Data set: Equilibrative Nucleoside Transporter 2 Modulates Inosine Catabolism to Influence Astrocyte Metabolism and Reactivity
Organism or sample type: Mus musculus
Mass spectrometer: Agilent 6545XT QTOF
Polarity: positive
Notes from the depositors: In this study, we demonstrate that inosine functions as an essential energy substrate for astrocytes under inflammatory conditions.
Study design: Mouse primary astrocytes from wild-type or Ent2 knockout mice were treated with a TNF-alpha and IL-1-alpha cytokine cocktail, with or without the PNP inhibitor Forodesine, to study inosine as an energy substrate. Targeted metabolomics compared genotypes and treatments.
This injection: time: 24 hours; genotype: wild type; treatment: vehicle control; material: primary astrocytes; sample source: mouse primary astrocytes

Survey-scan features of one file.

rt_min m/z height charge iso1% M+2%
7.60 1247.119 6.2e2 2 77 -
7.60 1013.896 6.0e2 - - -
7.60 1013.494 5.9e2 1 98 -
7.60 1006.093 5.9e2 - - -
7.60 1030.492 5.8e2 - - -
7.60 715.068 5.6e2 - - -
7.60 720.786 5.6e2 - - -
7.60 1035.091 5.5e2 - - -
7.60 1034.691 5.5e2 - - -
7.60 837.911 5.3e2 2 110 -
7.60 834.078 5.2e2 - - -
7.60 1035.293 4.9e2 - - -
7.60 739.499 4.7e2 - - -
7.60 871.409 4.5e2 3 88 -
7.60 736.355 4.5e2 - - -
7.60 845.752 4.4e2 - - -
7.60 718.641 4.4e2 - - -
7.60 1034.893 4.1e2 - - -
7.60 844.578 3.3e2 2 154 -
7.60 733.356 3.1e2 - - -
7.61 713.504 1.5e3 - - -
7.61 721.217 1.4e3 - - -
7.61 832.419 1.4e3 - - -
7.61 715.213 1.2e3 1 51 -
7.61 624.191 1.1e3 - - -
7.61 623.942 1.0e3 2 70 -
7.61 858.246 1.0e3 3 137 -
7.61 831.416 9.9e2 - - -
7.61 736.070 9.2e2 - - -
7.61 1030.092 8.7e2 - - -
7.61 713.647 8.5e2 - - -
7.61 736.213 8.3e2 - - -
7.61 1030.291 8.1e2 - - -
7.61 1029.691 8.0e2 1 68 -
7.61 721.646 7.8e2 - - -
7.61 1014.298 6.6e2 - - -
7.61 858.079 6.5e2 3 245 -
7.61 1009.295 6.0e2 - - -
7.61 724.644 5.3e2 - - -
7.61 1013.695 5.2e2 1 84 -
7.61 718.354 5.0e2 - - -
7.61 1008.894 4.9e2 - - -
7.61 1013.095 4.9e2 - - -
7.61 1246.870 4.9e2 2 119 -
7.61 862.581 4.5e2 3 89 -
7.61 1009.696 4.5e2 - - -
7.61 718.784 4.4e2 - - -
7.61 725.075 4.3e2 - - -
7.61 718.499 4.2e2 - - -
7.61 852.423 3.8e2 - - -
7.61 1005.089 3.1e2 - - -
7.61 834.746 1.4e3 - - -
7.61 715.643 1.3e3 1 22 -
7.61 712.788 8.8e2 1 56 -
7.61 835.083 6.6e2 3 100 -
7.61 1013.295 5.2e2 - - -
7.61 844.746 4.3e2 - - -
7.61 862.413 3.8e2 3 121 -
7.62 624.317 9.3e2 - - -
7.62 779.427 4.3e2 - - -
7.62 724.358 3.4e2 - - -
7.63 281.048 5.2e2 - - -
7.63 716.500 4.0e2 - - -
7.64 857.467 3.9e2 - - -
7.64 954.962 3.5e2 - - -
7.65 111.080 5.0e2 - - -
7.65 952.856 4.5e2 - - -
7.65 205.035 2.4e2 - - -
7.67 143.154 3.0e2 - - -
7.69 155.070 3.2e2 - - -
7.71 830.585 3.8e2 3 137 -
7.71 429.240 2.8e2 - - -
7.71 830.754 7.0e2 - - -
7.71 831.089 3.8e2 - - -
7.71 180.998 3.3e2 - - -
7.71 142.142 3.2e2 - - -
7.71 954.965 3.1e2 - - -
7.72 712.362 1.2e3 - - -
7.72 712.218 1.1e3 - - -
7.72 712.075 8.6e2 - - -
7.72 623.319 4.4e2 - - -
7.73 712.791 3.7e2 - - -
7.73 121.064 3.1e2 - - -
7.73 623.444 3.0e2 - - -
7.74 712.506 7.2e2 - - -
7.74 79.054 4.2e2 - - -
7.74 152.070 2.7e2 - - -
7.75 73.085 3.9e2 - - -
7.75 109.064 3.8e2 - - -
7.80 122.096 3.1e2 - - -
7.80 107.086 2.5e2 - - -
7.81 109.064 4.0e2 - - -
7.82 55.054 4.2e2 - - -
7.82 155.069 3.4e2 - - -
7.82 143.154 2.8e2 - - -
7.84 105.954 3.6e2 - - -
7.86 70.065 4.3e2 - - -
7.86 130.141 4.2e2 - - -
7.86 463.315 2.6e2 - - -
7.86 139.075 3.7e2 - - -
7.86 137.097 3.5e2 - - -
7.86 956.626 3.2e2 - - -
7.87 195.137 2.5e2 - - -
7.88 127.075 3.6e2 - - -
7.90 116.070 3.0e2 - - -
7.90 165.054 2.8e2 - - -
7.90 413.264 2.5e2 - - -
7.91 130.159 4.6e2 - - -
7.91 125.071 3.4e2 - - -
7.91 421.328 2.9e2 - - -
7.92 111.080 5.4e2 - - -
7.92 152.070 3.5e2 - - -
7.95 144.102 4.6e2 - - -
7.95 109.064 3.9e2 - - -
7.95 429.238 3.1e2 - - -
7.95 205.035 2.7e2 - - -
7.97 137.097 3.1e2 - - -
7.97 132.076 3.0e2 - - -
7.99 235.060 3.0e2 - - -
8.00 206.653 5.9e2 - - -
8.00 155.069 3.3e2 - - -
8.01 105.954 3.4e2 - - -
8.01 153.138 3.0e2 - - -
8.02 136.062 5.5e2 - - -
8.03 251.981 2.7e2 - - -
8.04 956.737 6.2e2 - - -
8.05 956.626 4.9e2 - - -
8.05 714.393 4.7e2 - - -
8.05 783.608 4.6e2 - - -
8.05 84.045 2.7e2 - - -
8.06 714.894 1.3e3 - - -
8.06 859.667 6.8e2 - - -
8.06 1224.379 5.7e2 - - -
8.06 957.072 5.3e2 - - -
8.06 953.300 4.7e2 - - -
8.06 183.102 2.5e2 - - -
8.06 859.469 4.3e2 - - -
8.06 783.149 4.2e2 - - -
8.06 859.869 2.9e2 - - -
8.07 781.700 9.0e2 - - -
8.07 857.069 4.6e2 - - -
8.08 714.559 1.2e3 - - -
8.08 1071.960 7.3e2 - - -
8.08 956.848 6.2e2 - - -
8.08 716.474 4.9e2 - - -
8.08 1224.666 4.9e2 - - -
8.08 715.061 4.9e2 - - -
8.08 127.074 3.6e2 - - -
8.08 128.070 3.0e2 - - -
8.08 1073.956 2.9e2 - - -
8.09 857.470 1.3e3 - - -
8.09 954.963 1.2e3 - - -
8.09 779.975 1.2e3 - - -
8.09 952.187 8.0e2 - - -
8.09 954.740 7.2e2 3 172 -
8.09 781.426 6.6e2 - - -
8.09 1074.333 5.7e2 - - -
8.09 955.519 5.0e2 - - -
8.09 1224.808 4.3e2 - - -
8.09 659.670 4.3e2 - - -
8.09 716.643 4.2e2 - - -
8.09 783.514 4.0e2 - - -
8.09 1074.707 2.7e2 - - -
8.09 105.953 2.6e2 - - -
8.10 956.960 5.5e2 - - -
8.10 1074.206 5.4e2 - - -
8.10 959.180 3.5e2 - - -
8.11 1071.709 9.9e2 - - -
8.11 1074.081 5.0e2 - - -
8.11 781.334 3.9e2 - - -
8.11 781.971 3.8e2 - - -
8.11 79.054 3.2e2 - - -
8.11 1071.334 1.0e3 - - -
8.11 714.977 8.4e2 - - -
8.12 857.570 1.1e3 - - -
8.12 1071.585 1.1e3 - - -
8.12 957.183 4.8e2 - - -
8.12 156.961 3.0e2 - - -
8.13 954.851 1.0e3 3 122 -
8.13 780.066 5.4e2 - - -
8.13 781.881 4.9e2 - - -
8.14 779.883 1.4e3 - - -
8.14 781.516 8.9e2 - - -
8.14 714.476 8.8e2 - - -
8.14 1071.835 8.2e2 - - -
8.14 953.188 7.1e2 - - -
8.14 857.770 6.8e2 - - -
8.14 957.405 5.3e2 - - -
8.14 153.091 3.1e2 - - -
8.14 1076.203 2.8e2 - - -
8.15 857.369 1.3e3 - - -
8.15 1071.459 1.1e3 - - -
8.15 781.790 7.7e2 - - -
8.15 957.629 5.0e2 - - -
8.15 1072.085 4.3e2 - - -
8.15 659.747 3.9e2 - - -
8.15 953.077 1.1e3 - - -
8.15 781.608 1.0e3 - - -
8.15 779.246 7.4e2 - - -
8.15 857.169 7.4e2 2 149 -
